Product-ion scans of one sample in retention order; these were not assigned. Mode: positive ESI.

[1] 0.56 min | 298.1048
122.0709, 999; 123.0739, 162; 130.0348, 90; 131.1029, 102; 140.0825, 87; 164.9266, 63; 172.0859, 69; 192.0597, 159; 195.0074, 81; 205.1483, 102; 207.0419, 66; 215.1226, 96; 218.9762, 96; 239.0946, 69; 248.1283, 120; 258.1139, 72; 279.0939, 120; 292.1388, 111

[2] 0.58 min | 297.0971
121.1014, 101; 122.0714, 999; 123.0770, 56; 140.0807, 87; 148.0408, 73; 150.9949, 73; 167.1422, 61; 195.0598, 61; 205.1430, 54; 234.0759, 54; 245.2243, 54; 252.0871, 68; 253.7921, 54; 268.8828, 61; 268.9542, 61; 269.1093, 68; 270.1148, 54; 272.9272, 77

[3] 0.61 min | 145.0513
76.0390, 383; 88.0385, 315; 103.0160, 493; 113.0285, 712; 114.0147, 356; 122.0181, 999; 126.0377, 370; 132.0108, 438; 143.0372, 287

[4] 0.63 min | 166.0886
84.9588, 153; 105.0345, 60; 120.0794, 999; 124.9996, 55; 125.9919, 52; 131.0537, 123; 142.9642, 85; 154.9347, 44; 166.0882, 349

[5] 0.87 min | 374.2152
117.0677, 188; 129.9474, 96; 145.0667, 148; 162.0887, 61; 163.0717, 84; 177.1275, 58; 180.1009, 999; 181.1026, 101; 189.9695, 133; 213.9108, 93; 218.9704, 58; 232.8111, 75; 243.9203, 67; 314.1148, 61; 322.8616, 67; 326.1621, 58; 336.8516, 87; 351.9980, 75

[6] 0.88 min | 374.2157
115.0536, 86; 117.0722, 125; 119.0834, 51; 144.0431, 69; 145.0645, 250; 162.0917, 192; 163.0745, 157; 170.9288, 53; 180.1024, 999; 181.1049, 125; 202.9169, 86; 276.0693, 49; 276.9565, 65; 297.0537, 39; 341.1689, 42; 342.9591, 69; 349.2186, 44; 350.0577, 49

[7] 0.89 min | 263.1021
84.9585, 107; 117.0664, 82; 126.0374, 95; 131.0014, 91; 172.0928, 72; 179.0058, 79; 180.0942, 63; 190.0435, 76; 190.0686, 66; 191.0500, 82; 195.0586, 79; 199.0910, 107; 216.1790, 104; 222.0696, 76; 232.0756, 76; 234.0934, 95; 261.1327, 328; 263.0983, 999

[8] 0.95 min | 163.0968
115.0497, 47; 116.9663, 70; 117.0696, 999; 118.0237, 119; 118.0730, 172; 118.9426, 47; 119.0797, 45; 135.0430, 47; 138.9904, 57; 144.0780, 53; 145.0639, 366; 146.0723, 138; 155.0613, 49

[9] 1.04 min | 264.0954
81.0466, 615; 147.0759, 500; 154.9414, 999; 165.0336, 557; 175.0125, 826; 188.9738, 442; 191.0751, 577; 192.9655, 384; 204.0567, 403; 218.9296, 480; 222.0773, 442; 232.0060, 327; 232.0785, 942; 233.0750, 577; 233.2551, 365; 242.8918, 365; 260.0436, 500

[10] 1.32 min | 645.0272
183.0952, 649; 326.9102, 849; 353.8307, 549; 358.7730, 924; 413.4973, 724; 431.1439, 574; 442.7805, 474; 460.8907, 574; 490.7757, 549; 493.8354, 500; 505.7109, 574; 513.0537, 749; 535.9658, 474; 541.9249, 649; 575.2545, 999; 592.0688, 574; 600.0545, 524; 616.1459, 500

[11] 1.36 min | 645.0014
329.9941, 580; 343.8736, 580; 438.7853, 935; 465.0943, 677; 482.0728, 773; 489.1190, 999; 531.9457, 870; 550.7631, 742; 577.8103, 677; 623.0474, 677; 624.3962, 612; 643.2446, 548

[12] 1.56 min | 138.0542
115.0437, 68; 118.0078, 94; 138.0566, 999

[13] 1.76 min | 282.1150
110.0706, 470; 123.0784, 999; 124.0857, 805; 125.0881, 77; 131.0563, 36; 136.0611, 59; 137.0943, 35; 139.0893, 49; 144.0551, 34; 146.0852, 40; 161.0953, 32; 221.1419, 132; 236.0736, 33; 253.1079, 43; 254.1129, 44; 263.0657, 37; 278.9218, 34; 282.1143, 266

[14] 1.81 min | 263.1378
101.0010, 43; 123.0175, 48; 126.1284, 52; 128.0044, 35; 172.9895, 25; 193.9421, 30; 202.1811, 43; 217.9700, 34; 261.1305, 999; 263.1351, 389

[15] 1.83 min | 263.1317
153.9798, 50; 175.0781, 43; 193.0643, 59; 203.0788, 38; 206.1173, 34; 234.0607, 45; 235.9555, 47; 250.9181, 47; 261.1307, 999

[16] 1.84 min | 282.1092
89.0599, 78; 110.0696, 723; 123.0789, 999; 124.0834, 703; 125.0894, 91; 137.0777, 111; 144.0435, 71; 163.0848, 89; 195.1209, 80; 221.1438, 262; 223.1016, 118; 223.1461, 67; 239.1467, 138; 253.1135, 276; 257.9434, 134; 265.2477, 100; 265.9330, 67; 277.9023, 67

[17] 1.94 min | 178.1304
91.0520, 557; 114.9718, 267; 117.9348, 244; 119.0487, 999; 140.9529, 221; 148.9791, 244; 155.9718, 569; 160.0788, 279; 175.0284, 325

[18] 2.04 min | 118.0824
83.0483, 49; 115.0037, 73; 115.0225, 111; 118.0864, 999

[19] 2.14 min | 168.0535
84.9604, 226; 113.0400, 142; 123.0888, 68; 137.9653, 61; 139.0497, 139; 143.9977, 84; 144.9633, 87; 148.0538, 74; 151.0915, 97; 155.0475, 74; 168.0547, 999

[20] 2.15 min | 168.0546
84.9603, 47; 90.9450, 24; 117.0388, 33; 119.0011, 25; 120.0270, 30; 122.0404, 25; 125.9849, 34; 126.0414, 77; 133.0195, 26; 139.0528, 205; 143.9637, 43; 147.0414, 35; 148.0539, 34; 151.1001, 26; 155.0445, 71; 162.0062, 33; 163.0254, 50; 168.0547, 999

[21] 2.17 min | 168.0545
84.9579, 212; 112.0147, 51; 116.9706, 44; 126.0409, 166; 126.9734, 32; 134.9726, 41; 135.0465, 47; 139.0501, 179; 144.9601, 27; 145.0518, 67; 147.0296, 54; 148.0581, 55; 155.0361, 47; 162.0061, 65; 163.0330, 40; 168.0548, 999

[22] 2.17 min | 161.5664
82.0166, 588; 87.0413, 509; 90.0185, 451; 104.0296, 509; 126.0438, 980; 132.0937, 470; 134.9778, 490; 139.0533, 843; 139.9862, 999; 145.0127, 411; 147.9815, 451; 148.0572, 627; 149.9895, 666; 150.0527, 470

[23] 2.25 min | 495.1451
117.0694, 78; 141.0690, 95; 170.9371, 81; 239.0954, 66; 279.1227, 84; 286.0310, 69; 323.1065, 66; 347.1402, 78; 369.8250, 92; 375.1920, 78; 397.2354, 61; 451.4930, 64; 457.8344, 64; 479.2290, 136; 486.5132, 98; 493.1820, 61; 493.2268, 81; 495.1525, 999

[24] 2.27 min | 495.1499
143.0694, 65; 162.0628, 61; 181.1250, 54; 244.0616, 56; 289.1178, 56; 296.8793, 54; 347.1639, 65; 351.9117, 70; 382.4418, 56; 392.1207, 54; 393.2350, 70; 438.0364, 79; 440.8849, 59; 457.1160, 68; 472.0887, 92; 493.1660, 92; 493.1873, 97; 495.1534, 999

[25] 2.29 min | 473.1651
81.0673, 76; 132.1019, 60; 168.2039, 73; 176.0663, 51; 222.1220, 87; 224.1551, 49; 305.0854, 49; 325.2169, 79; 345.0153, 57; 347.1724, 76; 350.2007, 89; 378.0110, 70; 393.2106, 999; 393.6801, 70; 394.2102, 317; 431.0057, 51; 445.0500, 62; 471.1801, 154

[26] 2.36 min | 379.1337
163.0286, 63; 189.0429, 59; 251.0453, 27; 251.0764, 45; 261.1278, 90; 262.1317, 26; 263.9652, 31; 265.0989, 26; 277.0992, 76; 291.1065, 42; 295.1053, 38; 310.8622, 24; 319.1351, 228; 320.1319, 27; 365.1347, 30; 377.1429, 999; 377.2024, 25; 379.1347, 719

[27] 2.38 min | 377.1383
86.9932, 10; 201.0088, 9; 219.0859, 9; 221.0798, 13; 261.1395, 21; 311.1648, 8; 315.0670, 10; 316.9894, 8; 317.1705, 13; 317.8780, 13; 319.1336, 120; 331.2109, 8; 343.2218, 8; 351.6524, 8; 353.2015, 8; 355.1935, 10; 365.1460, 8; 377.1419, 999

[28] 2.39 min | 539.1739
142.9412, 175; 149.0820, 63; 207.0532, 58; 221.0217, 76; 265.1021, 54; 321.1940, 54; 392.8898, 88; 398.9426, 49; 399.0837, 51; 411.1664, 63; 413.0428, 122; 419.2283, 290; 424.8809, 76; 455.1216, 56; 459.2268, 100; 537.1652, 88; 537.2538, 66; 539.1671, 999

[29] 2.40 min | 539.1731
155.0688, 29; 177.1116, 42; 230.8959, 36; 265.1054, 36; 292.0999, 30; 367.0110, 33; 391.1936, 45; 419.2223, 154; 439.2450, 35; 452.6771, 51; 457.1922, 47; 465.5366, 31; 477.2668, 39; 497.0258, 42; 501.0299, 35; 521.8386, 36; 526.2758, 54; 539.1716, 999

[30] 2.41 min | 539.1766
123.0773, 42; 158.9293, 42; 170.8159, 37; 192.8816, 37; 203.0244, 44; 233.0824, 37; 251.1064, 35; 267.2769, 47; 277.0729, 38; 333.1197, 84; 369.1434, 35; 403.2593, 50; 419.2223, 188; 420.9916, 42; 439.2372, 43; 469.0420, 50; 492.1762, 38; 539.1781, 999

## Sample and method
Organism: Homo sapiens
Mass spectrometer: maXis
Study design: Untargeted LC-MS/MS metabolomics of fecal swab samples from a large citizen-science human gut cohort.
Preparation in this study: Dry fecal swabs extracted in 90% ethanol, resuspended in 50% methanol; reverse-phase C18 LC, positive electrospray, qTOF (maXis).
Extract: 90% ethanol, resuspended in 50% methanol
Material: feces
Clinical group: unhealthy (not otherwise specified)
Study: AmericanGut3K dataset
Tags: Fecal
